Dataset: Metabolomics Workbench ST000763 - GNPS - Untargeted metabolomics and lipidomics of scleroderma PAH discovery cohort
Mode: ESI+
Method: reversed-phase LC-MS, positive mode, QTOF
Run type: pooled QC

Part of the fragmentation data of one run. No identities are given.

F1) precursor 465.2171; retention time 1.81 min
197.0756 = 10.9; 220.1228 = 33.3; 223.1487 = 10.9; 235.1481 = 100.0; 237.1628 = 19.6; 259.0114 = 17.1; 313.1380 = 11.5; 331.1468 = 56.3; 448.3505 = 13.0; 465.2187 = 40.0

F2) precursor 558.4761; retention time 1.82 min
207.1744 = 7.8; 245.2262 = 9.8; 263.2368 = 17.8; 281.2486 = 100.0; 299.2594 = 19.9; 317.2690 = 54.7; 505.4277 = 19.7; 523.4331 = 39.1; 541.4447 = 29.5; 558.4693 = 51.3

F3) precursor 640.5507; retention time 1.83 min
83.0872 = 1.1; 100.1135 = 17.9; 127.1109 = 1.0; 281.2484 = 2.8; 317.2724 = 2.0; 523.4384 = 1.0; 577.4822 = 7.3; 580.3961 = 3.9; 605.4830 = 1.7; 640.5490 = 100.0

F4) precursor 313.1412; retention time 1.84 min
91.0554 = 71.7; 149.0234 = 100.0; 205.0880 = 32.8; 205.1053 = 6.8; 220.1232 = 25.5; 235.1485 = 34.3; 313.1429 = 33.7

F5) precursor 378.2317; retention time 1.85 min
100.1124 = 7.2; 201.0474 = 5.2; 257.9626 = 5.0; 279.0924 = 47.9; 279.1216 = 4.5; 295.1807 = 4.7; 305.1353 = 5.4; 319.1946 = 100.0; 320.1974 = 7.2; 378.2328 = 33.0

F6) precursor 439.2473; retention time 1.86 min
263.1285 = 4.1; 319.1954 = 100.0; 379.2184 = 18.1; 439.2484 = 39.0

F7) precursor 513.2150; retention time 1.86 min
457.1528 = 100.0; 513.2123 = 41.7

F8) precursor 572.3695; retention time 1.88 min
89.0598 = 5.7; 133.0861 = 9.1; 177.1142 = 3.4; 184.0739 = 14.1; 371.2250 = 9.4; 372.2303 = 24.4; 373.2333 = 26.7; 554.3500 = 3.2; 555.4385 = 10.1; 572.3682 = 100.0

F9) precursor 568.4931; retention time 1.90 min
184.0735 = 12.0; 492.3454 = 6.9; 510.3560 = 100.0

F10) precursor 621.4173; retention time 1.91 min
100.1130 = 3.1; 101.1085 = 2.1; 184.0718 = 4.1; 213.0508 = 3.3; 259.0109 = 4.7; 465.1809 = 14.1; 466.1846 = 20.2; 522.2504 = 4.6; 522.3528 = 17.2; 621.4172 = 100.0

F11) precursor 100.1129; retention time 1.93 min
55.0577 = 100.0; 83.0877 = 80.7; 100.1143 = 73.6

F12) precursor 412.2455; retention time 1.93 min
59.0622 = 4.8; 83.0876 = 8.9; 100.1127 = 99.9; 252.1935 = 4.0; 325.2859 = 6.5; 412.2497 = 100.0

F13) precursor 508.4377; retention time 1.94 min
83.0879 = 1.8; 100.1124 = 37.5; 104.1045 = 1.5; 184.0707 = 2.3; 229.0006 = 4.3; 367.2896 = 6.6; 435.1682 = 12.0; 508.4341 = 100.0

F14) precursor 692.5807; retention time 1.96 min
100.1129 = 11.7; 184.0721 = 1.9; 279.2344 = 2.1; 529.1793 = 2.4; 575.4655 = 3.9; 593.4698 = 2.0; 630.3088 = 3.1; 632.3102 = 2.7; 634.3982 = 2.3; 692.5818 = 100.0

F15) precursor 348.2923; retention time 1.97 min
98.9871 = 15.7; 113.0577 = 27.4; 176.9902 = 15.3; 220.1199 = 11.9; 252.9967 = 14.4; 255.0007 = 9.6; 307.1915 = 20.2; 313.2655 = 7.1; 331.0019 = 29.8; 348.2908 = 100.0

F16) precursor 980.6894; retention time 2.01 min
473.2635 = 6.5; 492.3438 = 14.6; 532.3391 = 100.0; 980.7037 = 68.5

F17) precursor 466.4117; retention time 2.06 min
133.0861 = 2.4; 239.1487 = 14.6; 279.2330 = 4.3; 395.3327 = 2.6; 403.3579 = 15.1; 413.3417 = 15.4; 421.3492 = 3.8; 431.3521 = 20.1; 449.3635 = 20.2; 466.4100 = 100.0

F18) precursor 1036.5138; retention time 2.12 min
397.2010 = 6.7; 531.2735 = 100.0; 548.3001 = 42.7; 1036.5105 = 32.7

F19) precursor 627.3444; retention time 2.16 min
97.0755 = 42.4; 139.1250 = 4.5; 231.1731 = 3.6; 371.2336 = 4.5; 554.1658 = 4.7; 567.2748 = 5.6; 569.2287 = 6.4; 610.2460 = 7.9; 610.2741 = 4.1; 627.3400 = 100.0

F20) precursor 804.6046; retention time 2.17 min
133.0850 = 1.6; 177.1116 = 1.7; 274.2729 = 1.3; 492.2791 = 0.7; 547.3517 = 0.7; 591.3568 = 11.4; 786.5237 = 1.4; 787.5866 = 1.1; 802.0164 = 0.7; 804.6021 = 100.0

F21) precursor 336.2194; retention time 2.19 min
295.1953 = 100.0; 336.2171 = 12.7

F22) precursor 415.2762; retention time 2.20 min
295.1954 = 100.0; 355.2161 = 16.8; 355.2488 = 5.8; 415.2814 = 15.4

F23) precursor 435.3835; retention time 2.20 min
59.0634 = 100.0; 159.1229 = 8.8; 165.0318 = 19.6; 183.0451 = 22.6; 229.0026 = 50.9; 295.1949 = 12.0; 352.1986 = 27.8; 377.1967 = 29.7; 379.1140 = 11.0; 417.3369 = 17.7

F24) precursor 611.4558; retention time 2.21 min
279.2330 = 5.3; 280.2366 = 5.1; 295.1947 = 98.2; 355.2174 = 4.4; 551.4336 = 100.0; 558.4587 = 8.6; 576.4695 = 22.2; 594.4781 = 19.2

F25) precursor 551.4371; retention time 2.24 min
59.0639 = 8.3; 119.0852 = 22.5; 120.0897 = 8.9; 238.1674 = 8.6; 295.1945 = 82.6; 310.1385 = 6.8; 400.2171 = 5.8; 533.4515 = 7.3; 534.2905 = 89.4; 551.4416 = 100.0

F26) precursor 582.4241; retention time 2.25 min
184.0741 = 25.4; 524.3710 = 100.0

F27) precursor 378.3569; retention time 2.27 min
100.1125 = 9.9; 151.0968 = 12.4; 201.0452 = 7.2; 256.9584 = 3.6; 257.9674 = 4.4; 268.9854 = 2.5; 279.0936 = 50.1; 279.1868 = 3.4; 295.1759 = 6.0; 378.3591 = 100.0

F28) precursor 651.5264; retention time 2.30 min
59.0631 = 11.9; 184.0722 = 83.6; 185.0763 = 14.7; 634.3727 = 4.7; 651.5327 = 100.0

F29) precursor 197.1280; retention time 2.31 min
113.0364 = 62.8; 113.9467 = 19.4; 127.0878 = 10.9; 141.0903 = 8.6; 152.9328 = 16.5; 154.9811 = 27.2; 155.0831 = 16.6; 155.0958 = 10.6; 155.9805 = 16.7; 197.1308 = 100.0

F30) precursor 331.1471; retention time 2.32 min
149.0238 = 9.4; 150.0257 = 6.3; 205.1010 = 16.6; 220.1262 = 74.5; 225.0643 = 7.7; 235.1473 = 59.7; 236.1176 = 9.9; 237.1661 = 6.4; 314.1413 = 6.2; 331.1460 = 100.0

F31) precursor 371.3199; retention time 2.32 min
59.0637 = 100.0; 100.1154 = 55.7; 129.0580 = 63.2; 147.0707 = 21.1; 272.1653 = 25.6; 284.1938 = 26.1; 309.2593 = 27.3; 311.2681 = 27.4; 326.2958 = 49.0; 371.3221 = 74.7

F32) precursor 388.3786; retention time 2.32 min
83.0867 = 8.5; 100.1127 = 100.0; 111.0458 = 6.8; 129.0535 = 6.2; 259.1896 = 5.7; 328.2370 = 4.9; 353.3154 = 4.1; 371.2261 = 13.5; 371.3168 = 17.8; 388.3821 = 88.8

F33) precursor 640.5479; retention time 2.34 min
100.1135 = 1.9; 279.2352 = 6.0; 391.3605 = 2.2; 405.3715 = 2.0; 435.3495 = 2.1; 559.4774 = 6.5; 577.4869 = 13.6; 595.4934 = 5.7; 623.2686 = 1.8; 640.5500 = 100.0

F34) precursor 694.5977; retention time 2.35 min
83.0862 = 0.8; 100.1134 = 13.5; 184.0734 = 0.7; 279.2335 = 1.2; 577.4830 = 1.4; 579.5388 = 11.4; 595.4957 = 0.7; 634.4415 = 3.4; 694.5982 = 100.0

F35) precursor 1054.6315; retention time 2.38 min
524.3712 = 100.0; 1054.6375 = 12.5

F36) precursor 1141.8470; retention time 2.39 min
487.2762 = 4.4; 546.3516 = 85.0; 547.3563 = 61.3; 1141.8391 = 100.0

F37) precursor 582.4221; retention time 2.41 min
184.0734 = 10.6; 506.3617 = 7.5; 524.3719 = 100.0; 582.4260 = 13.4

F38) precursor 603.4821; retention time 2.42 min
321.2110 = 100.0

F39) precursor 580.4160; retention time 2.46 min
100.1134 = 7.6; 184.0747 = 12.4; 369.3511 = 100.0; 459.2144 = 63.5; 520.2726 = 100.0; 522.3569 = 13.6; 545.4442 = 8.4; 562.4945 = 14.3; 563.4512 = 6.8; 580.4114 = 81.9

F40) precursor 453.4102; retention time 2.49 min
89.0611 = 17.7; 133.0863 = 25.6; 134.0897 = 8.6; 177.1125 = 6.8; 239.1491 = 100.0; 240.1532 = 70.5; 436.3728 = 73.9

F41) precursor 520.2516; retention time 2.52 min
147.0189 = 10.5; 184.0762 = 8.2; 321.0300 = 39.6; 377.0952 = 100.0; 433.1557 = 42.5; 447.1738 = 5.3; 485.4086 = 5.1; 503.2310 = 94.6; 503.4044 = 6.8; 503.4188 = 16.2

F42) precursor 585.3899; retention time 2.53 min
219.1745 = 45.9; 220.1779 = 57.3; 221.1807 = 23.4; 465.3271 = 2.9; 568.3679 = 4.4; 585.3912 = 100.0

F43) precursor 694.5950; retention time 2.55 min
100.1136 = 11.9; 577.4883 = 3.4; 579.5334 = 39.8; 634.4417 = 7.2; 637.3018 = 3.9; 656.2650 = 2.1; 677.3720 = 2.1; 677.3984 = 6.4; 686.3023 = 1.8; 694.5994 = 100.0

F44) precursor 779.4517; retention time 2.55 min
143.1192 = 11.7; 143.1544 = 100.0; 719.2932 = 9.9; 762.3927 = 4.1; 779.4500 = 46.9

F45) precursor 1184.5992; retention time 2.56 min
397.2014 = 6.3; 531.2762 = 100.0; 548.3029 = 14.6; 637.3099 = 4.9; 1184.5990 = 39.6

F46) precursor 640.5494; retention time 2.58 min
279.2333 = 7.3; 339.0309 = 6.6; 472.1330 = 5.7; 527.1983 = 13.2; 528.1916 = 23.7; 577.4802 = 8.0; 583.2554 = 21.1; 584.2509 = 100.0; 623.3187 = 19.9; 640.5474 = 27.3

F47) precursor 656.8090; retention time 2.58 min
525.1844 = 8.0; 527.1895 = 7.7; 581.2455 = 34.3; 582.2488 = 8.6; 583.2496 = 40.6; 637.3073 = 95.2; 639.3123 = 100.0; 640.3170 = 5.3; 654.3344 = 13.4; 656.8092 = 28.2

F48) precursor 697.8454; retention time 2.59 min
525.1797 = 8.5; 581.2424 = 29.8; 582.2488 = 5.9; 637.3057 = 100.0; 638.3111 = 31.0; 659.2886 = 44.7; 697.8497 = 6.4

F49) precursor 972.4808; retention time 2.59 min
581.2429 = 16.4; 637.3054 = 100.0; 654.3332 = 34.6; 972.4828 = 26.6

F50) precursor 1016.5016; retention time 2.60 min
637.3076 = 4.3; 659.2861 = 86.1; 660.2922 = 37.5; 736.4138 = 65.7; 737.4175 = 35.6; 1016.5046 = 100.0

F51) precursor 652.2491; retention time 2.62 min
184.0717 = 6.9; 635.2839 = 100.0; 637.3047 = 10.5

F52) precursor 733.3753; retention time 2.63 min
97.0771 = 28.1; 184.0710 = 5.6; 614.1769 = 7.5; 635.4414 = 9.8; 637.3029 = 2.6; 639.3044 = 5.0; 659.2981 = 6.6; 673.4783 = 2.7; 715.2435 = 5.8; 733.3701 = 100.0

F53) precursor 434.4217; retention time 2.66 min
88.0771 = 22.7; 88.1138 = 89.8; 100.1104 = 8.5; 280.1865 = 9.0; 416.2855 = 5.5; 417.1700 = 5.5; 417.2097 = 11.0; 417.2421 = 6.9; 417.3863 = 5.5; 434.4165 = 100.0

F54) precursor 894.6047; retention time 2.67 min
151.0965 = 46.7; 347.3170 = 47.7; 364.3417 = 100.0; 531.2760 = 26.9; 894.6094 = 37.8

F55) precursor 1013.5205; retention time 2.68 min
581.2437 = 7.8; 637.3119 = 83.8; 654.3336 = 28.0; 659.2902 = 35.2; 736.4122 = 100.0; 736.4565 = 8.2; 893.2570 = 14.4; 953.5022 = 10.4; 953.7153 = 7.8; 1013.5081 = 91.3

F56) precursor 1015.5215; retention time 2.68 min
279.0963 = 30.5; 280.0969 = 19.6; 553.2499 = 9.9; 659.2717 = 18.0; 659.2908 = 48.1; 851.3668 = 12.3; 953.4064 = 8.7; 971.5164 = 8.8; 984.3870 = 17.6; 1015.5308 = 100.0

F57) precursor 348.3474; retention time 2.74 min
98.9843 = 10.1; 100.1136 = 5.5; 113.0612 = 5.8; 176.9886 = 7.6; 239.2368 = 6.1; 252.9975 = 7.3; 313.2764 = 29.9; 331.0020 = 28.1; 331.2847 = 18.5; 348.3468 = 100.0

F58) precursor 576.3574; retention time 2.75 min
119.0859 = 31.4; 133.0642 = 7.1; 263.1282 = 12.0; 307.1180 = 4.7; 397.2025 = 13.9; 411.1811 = 6.6; 531.2748 = 100.0

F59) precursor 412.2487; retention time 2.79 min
83.0879 = 6.7; 88.1145 = 5.0; 100.1132 = 75.0; 133.0643 = 6.2; 325.2868 = 13.9; 412.2464 = 100.0

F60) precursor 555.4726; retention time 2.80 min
59.0632 = 11.7; 100.1137 = 2.9; 317.1778 = 2.0; 327.1979 = 3.4; 328.2113 = 1.6; 372.1068 = 1.8; 421.1960 = 2.9; 495.3432 = 1.7; 497.2880 = 2.5; 555.4721 = 100.0

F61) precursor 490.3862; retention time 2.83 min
59.0626 = 3.6; 83.0888 = 4.5; 88.1101 = 3.5; 100.1125 = 55.9; 149.0246 = 5.7; 311.1961 = 3.5; 434.1535 = 3.1; 437.3504 = 3.1; 447.2700 = 13.6; 490.3858 = 100.0

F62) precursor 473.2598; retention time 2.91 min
59.0635 = 16.4; 74.1009 = 1.2; 88.0773 = 12.1; 88.1150 = 18.9; 100.1097 = 1.4; 390.2515 = 0.9; 420.3834 = 2.9; 432.1969 = 2.9; 473.2596 = 100.0

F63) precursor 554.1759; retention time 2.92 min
207.0325 = 8.6; 223.0638 = 25.2; 266.9998 = 20.1; 281.0517 = 21.4; 355.0698 = 65.8; 371.1019 = 100.0; 420.1849 = 6.2; 519.1420 = 6.4; 537.1488 = 8.0; 554.1768 = 26.5

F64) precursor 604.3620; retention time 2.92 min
74.0979 = 30.5; 119.0847 = 2.8; 531.2686 = 10.9; 587.3281 = 7.7; 604.3612 = 100.0

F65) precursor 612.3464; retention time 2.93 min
279.2305 = 74.8; 297.2436 = 51.5; 315.2547 = 55.4; 405.3769 = 26.0; 419.3797 = 56.0; 559.3871 = 28.7; 559.4662 = 29.1; 577.4808 = 91.1; 595.4917 = 100.0; 612.3466 = 57.5

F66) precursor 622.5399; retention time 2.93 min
100.1131 = 9.8; 184.0729 = 2.3; 251.1993 = 2.1; 279.2329 = 2.1; 429.3787 = 1.9; 523.4252 = 2.8; 541.4624 = 3.4; 559.4659 = 8.3; 587.4819 = 1.8; 622.5390 = 100.0

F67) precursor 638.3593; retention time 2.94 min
100.1123 = 14.2; 483.1961 = 2.4; 526.1869 = 3.8; 539.2416 = 3.0; 539.2570 = 5.2; 553.2541 = 3.7; 582.2471 = 16.1; 621.3088 = 2.9; 621.5051 = 1.8; 638.3619 = 100.0

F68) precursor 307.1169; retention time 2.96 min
100.1175 = 17.2; 138.0656 = 15.1; 163.1426 = 49.4; 187.0366 = 35.2; 223.0891 = 19.2; 224.1539 = 25.7; 224.1729 = 32.1; 247.1304 = 27.0; 265.1592 = 21.0; 307.1125 = 100.0

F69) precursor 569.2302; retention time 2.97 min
431.1935 = 3.1; 458.1650 = 1.8; 498.4336 = 2.5; 516.4432 = 0.9; 516.4634 = 1.2; 533.4305 = 2.5; 534.4536 = 14.5; 552.3274 = 0.6; 552.4651 = 3.2; 569.2261 = 100.0

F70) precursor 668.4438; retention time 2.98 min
59.0633 = 11.5; 100.1133 = 2.1; 539.2047 = 1.7; 595.2636 = 3.5; 608.3256 = 1.8; 633.5038 = 1.8; 650.3196 = 1.5; 651.3183 = 20.8; 651.3589 = 1.9; 668.4377 = 100.0

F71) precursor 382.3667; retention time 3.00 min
83.0878 = 9.3; 100.1132 = 100.0; 365.1846 = 4.5; 365.3465 = 9.0; 382.3659 = 78.6

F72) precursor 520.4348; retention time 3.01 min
100.1138 = 16.0; 184.0727 = 10.9; 279.2274 = 11.1; 309.2821 = 21.4; 391.2866 = 18.0; 467.3936 = 21.5; 485.3962 = 22.7; 503.3027 = 14.8; 503.4084 = 91.3; 520.4313 = 100.0

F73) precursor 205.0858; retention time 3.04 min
85.0012 = 40.0; 85.0813 = 13.4; 103.0084 = 7.3; 118.0862 = 100.0; 145.0210 = 17.4; 145.0532 = 34.9; 146.0767 = 17.5

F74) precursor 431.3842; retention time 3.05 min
109.1007 = 8.4; 165.0881 = 19.0; 173.1348 = 6.8; 244.1882 = 17.0; 305.2120 = 4.7; 413.3339 = 13.7; 413.3476 = 15.5; 414.2697 = 5.5; 414.3501 = 5.5; 431.3862 = 100.0

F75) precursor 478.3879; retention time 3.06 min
88.0769 = 22.9; 88.1127 = 65.7; 281.0452 = 8.6; 379.2404 = 7.7; 418.2536 = 9.3; 420.1956 = 9.3; 443.3393 = 13.9; 450.2019 = 12.1; 460.1775 = 8.5; 478.3861 = 100.0

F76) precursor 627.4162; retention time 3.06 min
59.0620 = 8.3; 165.0913 = 6.7; 166.0910 = 5.2; 219.1741 = 100.0; 432.4030 = 6.0; 433.3995 = 7.5; 434.3813 = 27.4; 567.2495 = 6.3; 592.5008 = 6.5; 610.3992 = 65.4

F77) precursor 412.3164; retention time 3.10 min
100.1133 = 30.0; 330.2509 = 4.1; 351.3083 = 17.5; 352.3122 = 100.0

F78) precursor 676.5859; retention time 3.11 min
100.1119 = 6.8; 330.2474 = 8.8; 331.2500 = 7.3; 557.1641 = 8.2; 616.1774 = 100.0; 616.4332 = 9.8; 676.5850 = 61.4

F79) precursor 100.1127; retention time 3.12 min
55.0576 = 100.0; 83.0878 = 73.6; 100.1143 = 66.9

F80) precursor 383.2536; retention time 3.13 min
323.2255 = 100.0; 383.2548 = 44.2

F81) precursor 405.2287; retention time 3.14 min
59.0646 = 3.5; 285.2628 = 2.6; 293.2537 = 4.6; 322.2117 = 6.9; 323.2238 = 36.7; 327.2795 = 4.2; 345.2234 = 8.9; 345.2931 = 6.4; 364.2623 = 5.3; 405.2315 = 100.0

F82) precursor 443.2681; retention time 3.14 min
309.2085 = 34.9; 323.2265 = 100.0; 383.2461 = 21.9

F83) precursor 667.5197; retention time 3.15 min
309.2097 = 20.6; 323.2253 = 20.7; 383.2441 = 3.9; 607.4967 = 17.7; 667.5179 = 100.0

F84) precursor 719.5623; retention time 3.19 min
184.0729 = 10.4; 329.2362 = 0.7; 369.2365 = 1.6; 375.2395 = 0.8; 391.2910 = 3.2; 413.2667 = 10.7; 659.2505 = 1.6; 659.2851 = 6.2; 675.4839 = 13.7; 719.5634 = 100.0

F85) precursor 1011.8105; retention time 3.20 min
667.5190 = 64.6; 727.5375 = 7.5; 951.7852 = 3.1; 1011.8069 = 100.0

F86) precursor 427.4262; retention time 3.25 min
83.0877 = 7.9; 100.1137 = 93.6; 165.0314 = 8.1; 307.2560 = 18.7; 328.3220 = 48.6; 340.1812 = 7.9; 371.1928 = 40.8; 410.2055 = 7.6; 410.3723 = 9.8; 427.4256 = 100.0

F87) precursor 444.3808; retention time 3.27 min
59.0631 = 45.1; 100.1122 = 4.0; 324.2301 = 5.7; 381.3710 = 2.1; 399.2477 = 4.7; 409.3681 = 2.4; 444.3794 = 100.0

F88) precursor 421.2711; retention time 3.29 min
113.0016 = 22.7; 169.0257 = 93.7; 257.0062 = 5.7; 337.1543 = 7.0; 338.1743 = 3.8; 379.2198 = 6.0; 386.3250 = 5.5; 386.3376 = 15.6; 421.2701 = 100.0

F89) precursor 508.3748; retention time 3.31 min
88.0775 = 21.5; 88.1137 = 68.1; 100.1124 = 6.9; 118.1217 = 5.3; 425.2069 = 3.0; 491.2947 = 5.9; 491.3591 = 5.6; 491.4256 = 4.3; 508.3730 = 100.0

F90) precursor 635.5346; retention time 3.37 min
59.0627 = 13.4; 276.0976 = 2.1; 337.2070 = 2.4; 355.2156 = 13.1; 506.1832 = 2.7; 548.3851 = 2.5; 562.4201 = 2.1; 575.2253 = 3.1; 575.4023 = 2.2; 635.5350 = 100.0

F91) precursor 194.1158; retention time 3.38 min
58.0680 = 7.3; 77.0397 = 8.3; 107.0494 = 25.7; 110.0728 = 5.2; 135.0446 = 49.7; 152.1207 = 9.3; 194.1173 = 100.0

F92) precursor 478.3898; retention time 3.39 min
88.0764 = 22.9; 88.1135 = 100.0

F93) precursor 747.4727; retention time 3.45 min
177.0932 = 9.3; 276.0974 = 6.8; 438.2051 = 8.3; 506.1913 = 40.7; 562.2542 = 45.1; 600.3048 = 8.3; 618.3185 = 100.0; 674.3760 = 37.9; 730.4402 = 33.2; 747.4767 = 76.0

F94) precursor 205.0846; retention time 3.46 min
85.0011 = 6.8; 88.0786 = 6.9; 118.0867 = 100.0; 127.9546 = 16.7

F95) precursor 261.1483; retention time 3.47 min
98.9766 = 100.0; 140.0033 = 21.2; 141.0050 = 41.0; 158.9980 = 23.1; 159.0313 = 23.1; 160.0016 = 45.8; 160.0435 = 19.1; 180.9742 = 21.8; 200.9693 = 45.9; 201.0260 = 29.1

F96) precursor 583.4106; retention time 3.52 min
133.0999 = 2.7; 219.1366 = 4.7; 219.1730 = 3.7; 297.1272 = 2.9; 510.1877 = 2.9; 523.2022 = 3.8; 548.4818 = 2.9; 565.3989 = 18.0; 566.2496 = 30.3; 583.4147 = 100.0

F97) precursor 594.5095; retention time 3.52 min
219.1730 = 6.0; 279.2307 = 27.7; 297.2428 = 7.2; 405.3742 = 7.5; 435.3399 = 5.6; 513.4679 = 10.7; 523.4484 = 19.4; 541.4620 = 27.7; 559.4726 = 100.0; 577.4799 = 75.1

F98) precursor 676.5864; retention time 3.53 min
100.1119 = 17.3; 559.4709 = 2.3; 577.4762 = 4.0; 616.1810 = 50.0; 616.4321 = 4.2; 618.1756 = 2.2; 676.5898 = 100.0

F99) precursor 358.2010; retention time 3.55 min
152.0633 = 4.9; 165.0685 = 4.4; 229.0405 = 5.7; 256.9615 = 12.0; 341.0947 = 100.0; 358.2028 = 21.0

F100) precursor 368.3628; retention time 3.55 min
59.0624 = 100.0; 84.0829 = 8.7; 88.1142 = 7.4; 100.1138 = 8.4; 225.1300 = 8.1; 281.1670 = 9.1; 281.1989 = 6.0; 326.2083 = 17.9; 351.1706 = 7.6; 368.3620 = 75.0
